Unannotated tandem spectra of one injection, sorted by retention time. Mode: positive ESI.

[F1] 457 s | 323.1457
109.0657 <5.9>
117.0674 <5.8>
201.1636 <3.9>
211.0701 <4.8>
239.0690 <8.4>
241.0492 <5.8>
241.0832 <4.5>
255.0675 <10.7>
259.0971 <5.0>
271.0956 <5.3>
272.0685 <6.6>
281.0795 <51.6>
282.0792 <11.2>
297.1117 <6.3>
299.0872 <15.9>
315.1004 <5.2>
321.2390 <6.9>
323.1462 <100.0>

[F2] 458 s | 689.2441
361.2367 <29.4>
428.1799 <9.4>
455.1660 <15.8>
483.1616 <20.7>
484.1726 <9.5>
527.1598 <31.5>
528.1578 <14.6>
539.1914 <24.8>
540.1845 <10.2>
557.2092 <12.6>
602.2387 <32.6>
603.2386 <13.0>
615.2075 <39.7>
617.2087 <14.8>
643.2026 <100.0>
644.2035 <75.9>
645.2078 <39.0>
689.2427 <26.5>

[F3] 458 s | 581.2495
265.0795 <8.2>
266.0862 <8.9>
284.0571 <14.0>
285.0598 <3.6>
310.0730 <17.3>
322.1027 <6.5>
324.0860 <5.5>
325.0935 <8.7>
338.1095 <4.0>
339.1119 <14.2>
339.1559 <4.3>
340.1176 <79.3>
341.1234 <7.8>
349.1429 <4.8>
479.1869 <45.6>
480.1842 <16.9>
481.2076 <4.5>
581.2509 <100.0>

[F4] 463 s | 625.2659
262.0715 <11.7>
271.0792 <17.4>
449.2215 <9.8>
464.2173 <11.1>
503.2421 <9.6>
504.1770 <11.3>
504.6718 <11.1>
507.2651 <13.8>
508.1846 <12.8>
565.2464 <10.4>
575.2272 <15.9>
591.2228 <20.8>
593.2386 <9.9>
607.2571 <25.6>
608.2546 <17.9>
622.0266 <18.6>
623.2529 <14.7>
625.2690 <100.0>

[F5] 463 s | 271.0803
107.0840 <17.1>
109.0662 <26.2>
135.0766 <17.1>
147.1177 <16.2>
177.0527 <26.2>
182.0660 <30.5>
183.0825 <37.6>
189.0530 <26.2>
197.0563 <18.1>
199.0785 <34.8>
232.1336 <20.9>
240.0720 <19.5>
244.0557 <18.1>
253.0528 <17.1>
256.1235 <17.1>
262.0747 <93.3>
263.0840 <18.1>
271.0807 <100.0>

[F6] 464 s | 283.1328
131.0488 <5.2>
159.0402 <3.0>
163.1473 <2.3>
168.0417 <3.1>
189.0549 <12.4>
210.0674 <4.5>
211.0734 <3.7>
223.1683 <2.5>
225.0888 <2.8>
247.0505 <2.2>
262.0756 <46.5>
263.0744 <2.2>
264.0728 <2.1>
271.0797 <100.0>
272.0865 <6.5>
273.0760 <3.0>
280.0826 <13.0>
283.1344 <2.6>

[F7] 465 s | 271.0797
81.0689 <13.6>
115.0741 <14.0>
131.0470 <24.1>
135.0783 <20.8>
141.0267 <31.3>
150.0323 <15.1>
168.0410 <22.6>
176.0221 <16.2>
182.0615 <15.8>
184.0831 <14.0>
187.0497 <13.6>
194.0039 <12.8>
197.1020 <12.8>
227.0521 <16.6>
245.0883 <16.6>
259.0562 <14.3>
262.0744 <40.0>
271.0787 <100.0>

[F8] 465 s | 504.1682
131.0490 <5.6>
159.0446 <1.9>
189.0538 <31.9>
190.0573 <2.7>
203.0701 <9.0>
229.0869 <2.4>
255.1019 <3.9>
262.0741 <8.1>
265.0833 <100.0>
266.0875 <12.2>
269.1174 <2.0>
271.0780 <4.9>
280.0819 <2.3>
283.1318 <9.0>
383.1226 <2.1>
485.1942 <23.5>
486.1973 <5.6>
504.1679 <12.4>

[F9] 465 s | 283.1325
150.0305 <6.4>
155.0906 <7.0>
159.0406 <9.2>
165.0696 <6.5>
177.0482 <4.2>
183.0807 <5.8>
189.0530 <19.7>
203.0677 <5.9>
209.0609 <4.1>
210.0643 <9.2>
225.0901 <12.9>
243.0999 <4.1>
251.0604 <4.1>
257.0075 <4.3>
262.0738 <49.6>
271.0793 <100.0>
272.0848 <7.3>
280.0844 <43.6>

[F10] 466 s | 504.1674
131.0481 <5.9>
189.0535 <27.7>
190.0586 <1.6>
203.0683 <7.7>
229.0857 <2.2>
255.1000 <3.8>
262.0737 <6.7>
265.0826 <100.0>
266.0861 <11.7>
269.1175 <2.1>
271.0798 <3.3>
283.1342 <8.5>
284.1348 <1.4>
383.1208 <1.9>
485.1946 <20.5>
486.2000 <8.5>
487.2015 <1.7>
504.1681 <10.7>

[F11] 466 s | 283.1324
93.0669 <5.7>
112.9907 <6.0>
115.0520 <6.3>
167.0809 <6.9>
189.0557 <26.2>
196.0499 <8.9>
210.0661 <7.4>
211.0706 <7.7>
225.0487 <9.0>
243.1051 <10.5>
247.0500 <6.7>
262.0735 <79.7>
264.0652 <13.6>
265.0583 <5.8>
271.0811 <100.0>
280.0833 <28.3>
281.0972 <6.3>
283.1338 <23.6>

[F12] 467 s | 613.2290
130.0835 <8.4>
271.0805 <7.8>
399.1494 <7.7>
400.1358 <7.7>
429.1912 <8.0>
442.1619 <11.7>
497.1719 <7.9>
504.1718 <22.7>
539.1912 <21.2>
540.1937 <22.7>
541.1853 <8.4>
569.1583 <8.3>
585.2371 <58.6>
586.2372 <34.4>
587.2448 <10.9>
610.2676 <7.8>
611.2993 <9.1>
613.2318 <100.0>

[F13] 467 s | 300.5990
99.0790 <5.4>
134.0102 <6.2>
163.0611 <7.8>
175.0411 <10.9>
176.0460 <6.4>
181.1268 <8.5>
189.0578 <6.0>
201.1666 <15.9>
225.0904 <10.9>
231.0781 <8.7>
231.0980 <6.9>
232.1043 <5.9>
238.9941 <8.7>
262.0750 <32.8>
271.0818 <28.1>
280.0866 <37.6>
281.0830 <11.0>
289.0922 <100.0>

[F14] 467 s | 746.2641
189.0539 <7.5>
193.1221 <12.5>
262.0730 <12.5>
265.0847 <27.8>
267.1626 <12.6>
268.1572 <6.8>
271.0839 <6.1>
313.2756 <19.3>
383.1143 <14.0>
392.1346 <9.1>
493.1841 <8.3>
504.1705 <35.8>
504.6689 <17.1>
505.1783 <8.0>
505.3986 <18.1>
507.1797 <100.0>
508.1873 <22.7>
513.1727 <6.1>

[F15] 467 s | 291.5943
120.0952 <14.0>
151.0956 <18.6>
175.0375 <12.6>
215.0641 <13.0>
229.0873 <24.2>
232.0204 <13.0>
251.0194 <17.5>
251.0678 <100.0>
256.0549 <12.6>
258.0544 <14.0>
269.0775 <21.4>
271.0841 <31.2>
272.0232 <13.7>
280.0913 <13.7>
281.0748 <27.0>
281.1069 <13.3>
281.9965 <13.3>
288.0785 <17.5>

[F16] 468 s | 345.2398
81.0302 <30.2>
95.0978 <16.4>
101.0588 <14.7>
115.9791 <18.1>
125.0553 <100.0>
147.1196 <16.4>
189.1325 <16.4>
243.1725 <83.6>
244.1712 <23.1>
245.0916 <18.1>
259.0977 <18.1>
265.1093 <21.4>
277.7826 <19.8>
284.0569 <25.6>
310.0568 <17.7>
343.1210 <23.5>
343.2290 <52.1>
345.2417 <55.5>

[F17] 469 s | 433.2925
95.0879 <5.4>
151.0752 <4.8>
159.1143 <4.8>
191.0366 <8.0>
195.0680 <6.4>
210.9666 <5.2>
216.0564 <5.4>
239.0780 <5.0>
261.0106 <8.2>
272.1707 <5.2>
277.2218 <5.4>
280.0056 <5.2>
310.0646 <5.5>
322.0665 <4.8>
369.2365 <8.2>
415.2758 <7.1>
426.1841 <5.9>
433.2915 <100.0>

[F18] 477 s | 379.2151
159.0373 <19.9>
176.0391 <15.0>
185.1322 <15.8>
198.1146 <18.8>
215.0365 <23.3>
217.1161 <22.2>
241.0486 <17.3>
245.0786 <21.4>
257.0808 <37.2>
258.0794 <13.9>
259.0988 <19.2>
271.0959 <25.2>
273.0820 <19.5>
313.1416 <100.0>
314.1521 <26.3>
325.1451 <13.5>
371.1096 <14.3>
377.2510 <18.8>

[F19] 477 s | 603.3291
81.0320 <18.2>
125.0559 <16.6>
243.1720 <24.3>
281.0742 <9.0>
286.0741 <13.4>
287.0789 <19.4>
288.0848 <100.0>
289.0912 <16.4>
312.0843 <16.8>
345.2384 <73.4>
346.2447 <13.8>
349.1358 <11.4>
356.1471 <91.1>
357.1567 <22.1>
359.2076 <8.4>
401.1601 <9.6>
600.3596 <8.2>
601.3781 <12.6>

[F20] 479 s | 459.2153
229.0866 <100.0>
230.0905 <13.5>
241.0554 <6.4>
319.0959 <9.3>
393.1968 <7.4>
399.1898 <21.4>
411.1916 <7.6>
423.1935 <7.0>
427.1932 <35.3>
428.1985 <8.7>
441.2036 <72.4>
441.3556 <6.5>
441.3792 <6.5>
442.2075 <69.9>
443.2249 <8.3>
444.2198 <5.9>
457.2051 <5.9>
459.2149 <47.9>

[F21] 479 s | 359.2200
132.0950 <5.5>
136.0951 <4.9>
229.0511 <5.3>
231.0673 <4.6>
237.0341 <5.1>
260.1174 <5.3>
263.9370 <4.6>
277.2211 <7.7>
298.0951 <8.2>
299.1050 <7.2>
307.0939 <7.7>
313.1428 <8.6>
316.1009 <5.3>
321.1825 <4.9>
337.2158 <4.8>
339.2888 <8.7>
357.1985 <5.1>
359.2238 <100.0>

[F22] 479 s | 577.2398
81.0319 <15.6>
81.0688 <8.3>
140.0721 <7.0>
255.0617 <7.2>
267.0619 <18.0>
268.0674 <7.4>
269.0797 <8.9>
335.1266 <17.8>
345.2404 <16.2>
346.2407 <14.2>
347.2434 <11.7>
349.1035 <9.4>
349.1418 <50.5>
350.1429 <23.1>
353.1432 <7.9>
537.2458 <24.1>
538.2474 <6.8>
577.2446 <100.0>

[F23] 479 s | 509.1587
89.0612 <6.0>
133.0983 <5.9>
147.0335 <6.8>
229.1132 <10.4>
251.0683 <75.9>
265.0867 <18.8>
266.0874 <8.6>
269.0806 <25.9>
281.0814 <100.0>
282.0826 <21.2>
299.0904 <14.1>
379.7934 <6.0>
411.1743 <6.5>
502.2443 <8.9>
506.3340 <13.6>
507.1808 <34.8>
507.2330 <7.5>
507.3278 <41.5>

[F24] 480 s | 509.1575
244.0871 <10.5>
251.0695 <80.6>
265.0818 <19.8>
266.0890 <29.6>
269.0768 <19.1>
281.0789 <100.0>
282.0811 <21.6>
299.0881 <47.9>
366.6642 <11.3>
367.1959 <11.5>
458.1445 <10.9>
467.3341 <10.7>
506.1934 <21.8>
506.2762 <12.6>
507.1836 <72.4>
507.2384 <12.6>
507.3029 <27.6>
507.3333 <45.1>

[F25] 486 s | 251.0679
81.0726 <9.7>
95.0800 <8.6>
105.0679 <14.1>
118.9198 <18.6>
136.9307 <81.1>
154.9381 <22.7>
164.9628 <30.1>
172.9524 <10.4>
180.8826 <13.8>
182.9737 <14.5>
186.9910 <12.6>
190.9563 <7.4>
192.9547 <12.6>
193.0847 <24.5>
218.9954 <37.2>
245.2279 <8.9>
246.9918 <10.4>
251.0687 <100.0>

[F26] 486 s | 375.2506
132.1043 <10.4>
135.1160 <10.1>
141.9791 <13.0>
197.0553 <11.3>
246.1224 <9.9>
272.0635 <9.6>
275.1080 <14.6>
285.0570 <10.1>
290.0701 <12.4>
303.0633 <9.6>
315.1170 <9.6>
316.0803 <11.8>
329.1008 <9.9>
335.1251 <12.7>
343.0856 <16.1>
366.1239 <13.8>
373.1340 <62.8>
375.2455 <100.0>

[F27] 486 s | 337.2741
79.0523 <6.0>
81.0722 <13.1>
93.0708 <10.6>
95.0852 <12.1>
97.1021 <9.2>
109.0981 <13.0>
122.0750 <6.6>
161.1382 <6.6>
163.1497 <11.6>
166.1672 <7.1>
209.1210 <6.9>
214.0469 <6.9>
275.1074 <7.8>
284.1840 <9.2>
291.1917 <6.6>
326.2141 <7.2>
335.2202 <7.1>
337.2767 <100.0>

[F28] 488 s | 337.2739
81.0702 <40.0>
85.0659 <16.3>
95.0867 <38.3>
102.0921 <12.1>
107.0867 <16.5>
109.1001 <20.7>
131.0861 <21.0>
159.1205 <11.1>
223.1347 <13.3>
254.1190 <12.6>
259.0974 <23.7>
273.1888 <24.2>
291.1991 <100.0>
319.2254 <32.6>
322.1166 <13.8>
335.1891 <11.6>
335.2525 <12.8>
337.2772 <76.0>

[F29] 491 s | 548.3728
131.0014 <9.5>
179.1445 <4.2>
196.1106 <11.8>
317.1798 <16.5>
318.1925 <3.7>
335.1883 <16.4>
336.1930 <3.4>
349.2733 <16.5>
350.2793 <4.1>
370.2487 <9.2>
370.7484 <4.7>
372.2424 <100.0>
372.7444 <47.2>
373.2414 <9.7>
374.2397 <3.6>
391.2151 <4.8>
545.3470 <39.0>
546.3518 <27.6>

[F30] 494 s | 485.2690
131.0479 <3.0>
148.9987 <7.3>
187.0392 <2.3>
189.0563 <13.6>
201.0529 <2.2>
213.0574 <2.5>
215.0660 <2.3>
227.0681 <2.5>
229.0792 <1.9>
243.1031 <3.8>
259.0966 <13.7>
269.1112 <2.2>
337.2717 <7.7>
363.0822 <1.9>
482.2652 <2.1>
483.2260 <1.9>
483.3105 <2.9>
485.2680 <100.0>

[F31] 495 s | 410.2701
81.0716 <3.3>
86.0242 <10.2>
105.0714 <3.3>
107.0511 <4.9>
119.0892 <4.6>
121.0284 <19.9>
143.0899 <2.6>
148.0891 <2.8>
164.0717 <12.3>
180.0652 <57.9>
181.0676 <5.5>
211.1464 <3.5>
237.1171 <2.9>
248.1261 <3.5>
281.0981 <3.5>
342.2001 <6.0>
408.7428 <2.6>
410.2703 <100.0>

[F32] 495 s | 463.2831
95.0843 <6.7>
98.9833 <10.2>
121.1001 <2.9>
127.0154 <12.8>
155.0102 <27.0>
163.1482 <2.5>
165.0934 <3.6>
183.0117 <3.3>
183.0425 <100.0>
184.0443 <3.8>
201.0513 <9.3>
245.2306 <3.2>
263.2394 <3.8>
337.2740 <63.0>
338.2766 <17.1>
445.2534 <2.9>
445.2970 <9.4>
446.2919 <3.6>

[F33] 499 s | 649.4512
105.0684 <2.4>
145.1003 <3.5>
178.0513 <2.3>
201.1640 <2.3>
221.1577 <2.3>
229.1425 <5.1>
259.0973 <2.5>
297.2794 <2.8>
334.2069 <3.2>
335.2638 <2.7>
341.2588 <3.0>
435.2834 <2.4>
494.2823 <2.6>
572.2314 <2.3>
633.3996 <7.3>
647.2451 <2.5>
647.4150 <17.0>
649.4531 <100.0>

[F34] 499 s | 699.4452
189.0554 <0.5>
333.2058 <10.7>
334.2100 <2.4>
389.2297 <6.8>
390.2392 <1.0>
461.2357 <0.7>
613.3699 <2.2>
614.3777 <1.3>
696.4012 <0.5>
697.4366 <2.6>
699.4448 <100.0>

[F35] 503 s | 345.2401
77.0063 <6.0>
81.0313 <13.5>
81.0709 <5.7>
107.0861 <9.5>
116.0722 <5.5>
121.1019 <5.5>
125.0553 <16.6>
126.9485 <5.7>
137.0933 <6.2>
160.0753 <5.7>
179.1535 <16.1>
229.1191 <5.9>
243.1702 <8.0>
262.9462 <7.5>
270.1412 <6.4>
303.0558 <5.7>
343.3031 <6.0>
345.2420 <100.0>

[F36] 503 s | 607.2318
107.0848 <9.4>
183.0783 <9.4>
227.1329 <10.5>
243.0668 <8.4>
243.1743 <12.6>
281.0764 <9.5>
345.2435 <12.9>
349.1439 <98.7>
349.2361 <17.8>
350.1473 <26.4>
361.0615 <13.3>
365.1369 <100.0>
366.1385 <11.5>
390.1595 <8.7>
447.2155 <9.0>
605.3985 <8.4>
605.4198 <7.9>
607.2403 <87.1>

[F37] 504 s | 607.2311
107.0843 <12.3>
149.0944 <8.8>
281.0803 <10.8>
283.1159 <11.9>
301.0735 <9.6>
313.2780 <13.1>
345.2419 <31.4>
346.2514 <14.2>
349.1387 <100.0>
350.1426 <23.2>
363.2804 <9.0>
365.1370 <56.2>
366.1315 <10.8>
381.2040 <9.4>
475.3038 <8.5>
563.2279 <8.8>
604.3775 <10.5>
605.4160 <18.1>

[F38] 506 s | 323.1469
134.0586 <6.4>
149.0552 <4.1>
171.1199 <4.9>
187.0792 <4.3>
213.0898 <6.4>
239.0701 <5.9>
241.0530 <7.2>
253.0907 <7.9>
255.0664 <13.9>
257.0575 <4.2>
268.0898 <5.1>
271.1015 <17.1>
281.0775 <33.9>
297.1134 <9.9>
299.0901 <6.1>
321.1346 <4.0>
321.2352 <5.7>
323.1488 <100.0>

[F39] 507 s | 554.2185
242.0461 <2.1>
255.0510 <4.0>
267.0468 <2.3>
270.0396 <3.6>
278.0799 <2.2>
280.0612 <9.0>
292.0966 <3.8>
295.0851 <3.0>
310.1064 <34.0>
311.1091 <9.4>
322.0699 <2.2>
338.1026 <49.5>
339.1066 <14.8>
340.1138 <2.9>
480.1387 <2.3>
506.1580 <5.6>
536.2027 <4.8>
554.2194 <100.0>

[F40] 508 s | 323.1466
143.9960 <5.1>
187.1400 <5.0>
239.0745 <6.0>
241.0514 <7.6>
255.0603 <9.6>
256.1290 <5.2>
271.0930 <11.4>
275.1831 <6.8>
281.0779 <64.6>
282.0830 <17.8>
297.1129 <8.9>
299.0894 <18.1>
300.0943 <7.6>
310.1193 <6.4>
321.1434 <6.2>
321.1824 <5.2>
321.2448 <18.2>
323.1471 <100.0>

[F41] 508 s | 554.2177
123.1177 <2.6>
171.0870 <2.5>
183.0834 <2.8>
252.0698 <3.8>
254.0393 <2.6>
267.0521 <3.1>
268.0577 <2.6>
280.0566 <3.7>
292.0861 <3.0>
297.0913 <2.6>
308.1021 <2.7>
310.1052 <21.3>
311.1095 <6.7>
338.1023 <44.9>
339.1111 <10.9>
424.2223 <3.5>
552.2834 <3.0>
554.2178 <100.0>

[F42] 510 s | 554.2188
135.1176 <14.3>
183.0683 <14.1>
187.0731 <11.6>
266.0794 <11.6>
267.0483 <9.6>
285.1019 <13.7>
296.0960 <23.5>
308.0529 <11.2>
310.1060 <50.3>
311.1049 <13.7>
327.1577 <12.9>
336.1007 <10.2>
338.0996 <38.9>
339.1062 <17.2>
373.0954 <9.6>
406.2190 <11.4>
551.1595 <10.0>
554.2226 <100.0>

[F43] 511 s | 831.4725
127.0848 <1.5>
128.9543 <1.6>
195.1135 <1.5>
229.1460 <2.1>
405.1338 <2.1>
413.1754 <2.1>
414.1790 <1.7>
507.4015 <2.0>
508.2000 <1.6>
549.1420 <1.7>
575.2302 <14.0>
576.2220 <2.4>
577.2349 <4.7>
600.8026 <1.6>
607.2823 <2.4>
659.3622 <7.9>
669.4152 <3.9>
831.4734 <100.0>

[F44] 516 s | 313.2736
81.0687 <21.1>
85.0990 <15.7>
107.0876 <15.0>
149.1315 <14.6>
152.0276 <14.3>
159.0413 <26.4>
173.0628 <20.4>
203.0358 <14.3>
215.0338 <29.3>
217.1249 <17.5>
229.0876 <35.7>
245.0342 <16.1>
245.1119 <14.3>
257.0832 <100.0>
258.0831 <15.0>
271.0902 <35.4>
295.1416 <13.6>
313.2769 <81.4>

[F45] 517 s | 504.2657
79.0551 <11.0>
105.0706 <14.8>
135.1192 <11.0>
245.1160 <14.4>
251.0660 <17.4>
259.0966 <44.5>
280.1374 <12.8>
281.0836 <18.4>
331.1650 <14.2>
349.1696 <27.9>
356.1569 <13.2>
365.1535 <25.7>
367.1795 <24.2>
375.1668 <16.4>
484.3585 <12.8>
501.3539 <15.4>
502.3655 <20.8>
504.2673 <100.0>

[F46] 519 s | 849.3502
213.0557 <10.8>
377.2643 <12.7>
493.2017 <6.7>
493.3292 <8.1>
502.1995 <6.7>
504.2628 <6.7>
531.2358 <6.7>
547.2328 <26.1>
548.2348 <11.4>
575.2335 <30.9>
576.2230 <7.7>
577.2418 <6.8>
607.2560 <100.0>
608.2604 <35.0>
609.2616 <7.1>
845.5046 <9.2>
846.5020 <12.6>
849.3460 <23.0>

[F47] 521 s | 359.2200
113.0993 <1.0>
134.0336 <1.3>
152.0608 <1.1>
156.0347 <1.1>
161.1310 <1.4>
166.1006 <1.0>
223.0836 <1.2>
247.1302 <1.2>
285.1015 <1.4>
305.0821 <1.1>
309.1836 <1.2>
326.0776 <1.5>
341.1634 <1.3>
341.2125 <27.1>
342.2226 <3.8>
349.1684 <1.7>
357.2013 <2.6>
359.2215 <100.0>

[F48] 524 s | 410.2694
107.0473 <2.0>
107.0851 <3.7>
121.0286 <62.4>
122.0326 <4.0>
161.0999 <1.9>
162.0535 <3.7>
164.0685 <7.0>
180.0664 <20.3>
181.0715 <2.6>
183.1144 <1.9>
189.0858 <2.0>
263.0539 <2.5>
306.1049 <2.2>
342.1648 <2.6>
342.2059 <3.4>
343.2114 <2.3>
382.2149 <3.0>
410.2704 <100.0>

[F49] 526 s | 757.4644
377.2662 <59.3>
378.2693 <14.5>
379.2706 <2.3>
381.2067 <2.7>
403.1885 <100.0>
404.1918 <24.6>
405.1935 <3.5>
409.1859 <1.2>
577.3182 <2.4>
577.8206 <2.5>

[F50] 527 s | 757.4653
137.0572 <1.1>
319.1907 <1.0>
377.2670 <62.6>
378.2685 <11.8>
379.2662 <2.9>
401.1803 <1.1>
403.1890 <100.0>
404.1941 <33.1>
405.1949 <4.0>
406.2119 <2.5>
481.2091 <1.3>
519.2911 <1.7>
577.3124 <1.4>

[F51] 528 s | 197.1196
81.0720 <28.0>
82.0618 <16.5>
112.9888 <17.3>
115.9640 <18.1>
122.0327 <15.6>
123.1020 <15.2>
131.0023 <100.0>
146.0655 <16.9>
149.0135 <63.8>
152.0201 <15.6>
154.0269 <37.9>
156.0883 <16.9>
157.0624 <14.8>
167.0243 <37.9>
179.0454 <15.2>
182.0515 <32.1>
185.0347 <16.1>
197.1218 <23.9>

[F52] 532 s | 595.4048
119.0162 <2.4>
167.1082 <2.4>
265.0796 <1.8>
310.1609 <2.2>
317.1790 <100.0>
318.1833 <20.7>
319.1862 <4.6>
321.1844 <2.7>
335.1904 <73.8>
335.2555 <2.5>
336.1982 <12.0>
337.1829 <3.2>
351.2556 <2.8>
353.2047 <1.8>
358.1993 <3.3>
491.2962 <1.9>
593.2239 <2.2>
593.4040 <2.5>

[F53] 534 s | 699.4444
107.0865 <3.7>
126.1000 <3.9>
259.0982 <5.7>
332.1905 <4.1>
333.2062 <11.9>
335.2597 <4.8>
349.1893 <5.0>
387.2187 <5.9>
389.2358 <9.6>
405.2215 <5.2>
447.2135 <4.3>
608.2518 <7.5>
695.4583 <4.1>
696.3631 <3.7>
696.4114 <7.0>
697.3240 <5.5>
697.4289 <100.0>
699.4446 <51.5>

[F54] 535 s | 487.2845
123.1180 <4.7>
149.0004 <23.2>
180.0430 <5.8>
205.0471 <4.4>
229.0827 <5.2>
259.0998 <27.9>
260.0977 <6.9>
264.0494 <4.9>
265.0898 <6.3>
293.1816 <5.0>
319.1068 <17.2>
339.2901 <18.0>
375.1740 <17.6>
394.1560 <4.9>
431.2337 <16.2>
432.2322 <10.6>
468.2360 <5.3>
487.2803 <100.0>

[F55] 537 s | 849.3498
135.1161 <6.5>
267.1606 <11.9>
313.2763 <10.5>
327.2845 <11.8>
351.2575 <9.5>
547.2358 <10.7>
576.2375 <8.8>
605.2368 <16.3>
606.2419 <18.8>
607.2521 <100.0>
608.2556 <27.0>
609.2622 <8.0>
807.9973 <6.6>
845.4946 <59.6>
846.4993 <44.9>
847.3341 <15.8>
847.5197 <17.3>
849.3488 <13.0>

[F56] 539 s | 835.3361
213.0563 <19.5>
225.1375 <8.7>
447.2143 <9.2>
474.2025 <8.5>
475.2108 <17.2>
503.2083 <11.4>
534.2215 <9.1>
535.2217 <9.9>
536.2421 <10.5>
547.2360 <43.3>
548.2288 <8.5>
575.2265 <11.4>
576.2365 <12.0>
607.2538 <97.9>
608.2638 <57.8>
609.2653 <13.0>
803.3118 <20.2>
835.3323 <100.0>

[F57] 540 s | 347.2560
81.0287 <1.3>
82.0323 <2.6>
123.0418 <1.2>
125.0367 <2.0>
125.0580 <6.5>
125.1345 <1.9>
147.1179 <2.0>
180.0118 <1.2>
243.1743 <7.9>
249.0282 <1.7>
261.1722 <1.2>
269.0770 <1.3>
305.1840 <1.5>
320.9807 <1.6>
329.1729 <1.7>
345.1021 <1.9>
345.2433 <3.9>
347.2568 <100.0>

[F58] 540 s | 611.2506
349.1393 <9.1>
350.1462 <22.3>
365.1764 <10.4>
381.2104 <9.0>
395.2197 <8.9>
449.2312 <8.6>
451.2102 <15.2>
453.2270 <12.5>
475.2041 <8.7>
476.2198 <9.0>
494.2222 <20.3>
510.2268 <9.8>
567.2612 <18.0>
569.2444 <75.6>
570.2465 <36.5>
571.2405 <14.9>
608.2571 <23.3>
611.2535 <100.0>

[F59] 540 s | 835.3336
213.0551 <33.2>
214.0600 <8.0>
447.2237 <8.6>
459.2139 <8.1>
461.2308 <8.0>
475.2142 <18.7>
503.2101 <15.9>
519.2410 <7.9>
535.2343 <15.7>
536.2300 <10.3>
547.2379 <32.7>
548.2354 <7.1>
575.2310 <24.9>
607.2562 <100.0>
608.2601 <63.4>
609.2686 <15.0>
803.3159 <9.1>
835.3297 <72.8>

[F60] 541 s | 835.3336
185.0609 <28.3>
186.0613 <10.4>
213.0542 <100.0>
214.0566 <13.1>
446.2047 <10.7>
447.2153 <17.3>
475.2091 <15.6>
476.2121 <9.8>
535.2285 <9.4>
537.2252 <14.3>
547.2343 <43.4>
575.2280 <11.5>
607.2598 <80.3>
608.2682 <42.4>
609.2658 <17.3>
831.5242 <20.8>
832.5337 <9.5>
835.3403 <61.9>

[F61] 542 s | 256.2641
161.0599 <4.5>
170.0783 <2.8>
174.0284 <3.0>
189.0533 <8.3>
200.0494 <3.3>
201.0534 <7.4>
202.0238 <2.4>
205.0509 <14.7>
213.0511 <2.5>
215.0320 <3.4>
215.0747 <2.4>
217.0503 <6.6>
227.0681 <18.3>
229.0498 <44.0>
230.0598 <3.3>
243.0659 <7.0>
244.0747 <12.9>
256.2642 <100.0>

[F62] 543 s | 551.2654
165.0561 <7.9>
327.1619 <8.8>
340.3286 <7.6>
376.1653 <7.3>
392.1968 <9.2>
404.2023 <6.9>
405.2076 <9.3>
406.2045 <7.5>
407.2178 <8.0>
420.2228 <8.7>
421.2414 <10.8>
431.1877 <7.1>
435.2158 <8.8>
521.2606 <31.4>
522.2629 <6.9>
549.2530 <100.0>
549.3826 <11.7>
551.2664 <81.8>

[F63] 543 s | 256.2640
88.0770 <2.2>
102.0952 <2.2>
189.0520 <3.3>
199.0755 <2.4>
200.0453 <1.8>
201.0537 <4.6>
202.0261 <3.8>
203.0722 <2.0>
205.0469 <6.7>
213.0547 <3.7>
215.0351 <1.9>
217.0465 <5.8>
227.0712 <8.3>
229.0504 <44.3>
231.0635 <3.5>
243.0645 <3.0>
244.0733 <9.7>
256.2649 <100.0>

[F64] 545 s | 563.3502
158.0982 <4.6>
242.0803 <3.8>
272.1989 <3.5>
281.1242 <4.0>
305.1482 <3.6>
332.6505 <5.3>
353.0331 <4.1>
357.7023 <3.9>
367.1567 <5.7>
433.2934 <5.6>
434.1952 <4.1>
441.7725 <5.7>
448.3184 <3.9>
466.2009 <5.1>
469.2882 <4.3>
503.2590 <4.8>
561.3832 <5.7>
563.3495 <100.0>

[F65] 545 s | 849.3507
111.0780 <9.2>
275.0838 <8.8>
277.0980 <11.0>
313.2834 <17.9>
457.1902 <9.7>
507.3954 <11.9>
547.2320 <43.4>
548.2382 <13.5>
557.2194 <11.8>
575.2284 <52.6>
576.2454 <17.6>
607.2555 <100.0>
608.2612 <34.3>
609.2512 <10.5>
845.5057 <20.6>
846.5133 <8.9>
847.5248 <31.1>
849.3478 <13.3>

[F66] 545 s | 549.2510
141.0211 <1.5>
321.1516 <2.2>
391.1774 <1.4>
405.2067 <3.9>
406.2142 <2.5>
419.2205 <1.7>
419.3490 <1.7>
420.2322 <4.4>
421.2331 <4.2>
433.2032 <9.2>
434.2069 <2.5>
448.2260 <1.6>
461.1928 <3.0>
493.2615 <3.5>
521.2578 <14.3>
522.2587 <3.6>
547.3875 <2.0>
549.2502 <100.0>

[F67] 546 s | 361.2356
100.1099 <4.5>
109.1055 <6.9>
128.9813 <4.1>
145.1000 <5.1>
162.0633 <4.3>
242.9183 <5.2>
251.0688 <4.9>
259.1761 <5.2>
260.0045 <4.3>
282.0952 <5.2>
315.1656 <4.5>
323.3425 <6.9>
341.2774 <4.7>
343.2277 <25.3>
349.1719 <7.0>
359.1104 <12.6>
359.2126 <5.7>
361.2383 <100.0>

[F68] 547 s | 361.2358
81.0507 <15.0>
95.0847 <12.5>
97.0610 <13.9>
125.1339 <11.7>
135.1163 <12.5>
137.1313 <12.1>
159.1214 <12.1>
173.0188 <13.2>
195.0558 <11.7>
227.0717 <12.5>
259.1625 <15.4>
285.0405 <14.3>
310.1950 <15.7>
333.2403 <13.2>
344.2316 <13.2>
347.1854 <19.0>
359.3753 <15.4>
361.2314 <100.0>

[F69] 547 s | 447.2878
95.0843 <12.6>
98.9848 <13.3>
109.0995 <24.2>
155.0130 <36.9>
163.0370 <16.4>
167.0395 <13.0>
177.1266 <17.4>
183.0406 <76.5>
191.0661 <14.0>
222.0777 <17.4>
300.0788 <20.8>
316.8422 <15.0>
317.2556 <17.7>
336.0713 <21.8>
352.2266 <16.7>
359.2727 <13.0>
388.3376 <14.3>
445.2980 <100.0>

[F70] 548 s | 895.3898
357.1371 <13.9>
433.1790 <20.6>
459.2182 <13.3>
507.3590 <20.9>
551.2621 <18.3>
579.2574 <27.6>
583.2806 <26.1>
584.2903 <20.6>
611.2905 <44.6>
612.2959 <21.3>
621.2606 <21.1>
622.2729 <26.1>
649.3033 <34.8>
650.4618 <14.1>
653.2933 <100.0>
654.2991 <36.1>
891.4422 <13.7>
895.3831 <31.1>

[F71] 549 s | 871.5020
123.1188 <1.2>
313.2696 <1.4>
314.2827 <1.5>
347.0972 <2.6>
405.1309 <2.8>
453.2084 <2.8>
497.3045 <2.7>
607.2601 <1.2>
615.2563 <7.3>
616.2663 <2.9>
621.2568 <1.5>
639.2418 <1.3>
659.3636 <6.3>
709.4531 <4.4>
868.4809 <1.4>
869.4434 <1.3>
869.6047 <1.3>
871.5006 <100.0>

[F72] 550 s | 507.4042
163.1461 <10.3>
229.0845 <11.2>
251.0680 <26.5>
259.0906 <13.1>
265.0856 <13.8>
272.0876 <11.0>
281.0773 <50.0>
299.0870 <22.0>
331.1526 <11.8>
464.3329 <11.8>
490.3840 <12.5>
504.2579 <10.4>
504.3236 <100.0>
504.8255 <59.5>
505.2690 <17.3>
505.3279 <25.8>
505.8271 <11.6>
507.4099 <55.4>

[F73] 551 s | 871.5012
211.0923 <6.0>
335.1200 <4.4>
335.2353 <5.0>
405.1327 <7.7>
439.1255 <4.9>
453.2079 <3.9>
497.3003 <5.3>
497.3553 <4.7>
553.2197 <20.1>
554.2176 <5.9>
597.2023 <4.4>
615.2687 <10.3>
622.2856 <4.1>
643.2423 <4.1>
644.2556 <8.1>
659.3737 <6.0>
709.4407 <4.0>
871.4990 <100.0>

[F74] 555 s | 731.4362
135.1142 <1.9>
149.1343 <1.8>
235.1281 <1.8>
292.1692 <1.8>
319.1009 <1.7>
331.2134 <2.0>
335.1221 <4.2>
349.1391 <2.7>
403.1899 <9.0>
404.2008 <1.8>
450.2317 <3.0>
453.2103 <12.8>
471.3413 <1.5>
519.2907 <11.2>
520.2976 <5.6>
549.4197 <3.0>
610.2973 <1.6>
731.4358 <100.0>

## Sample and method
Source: Citrus sinensis
MS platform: maXis 4G
Preparation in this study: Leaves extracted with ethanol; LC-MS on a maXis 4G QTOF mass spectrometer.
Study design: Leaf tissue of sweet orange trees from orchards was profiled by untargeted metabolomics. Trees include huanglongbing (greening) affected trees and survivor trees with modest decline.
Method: maXis 4G LC-MS
Material: leaf
Extract: ethanol
Title: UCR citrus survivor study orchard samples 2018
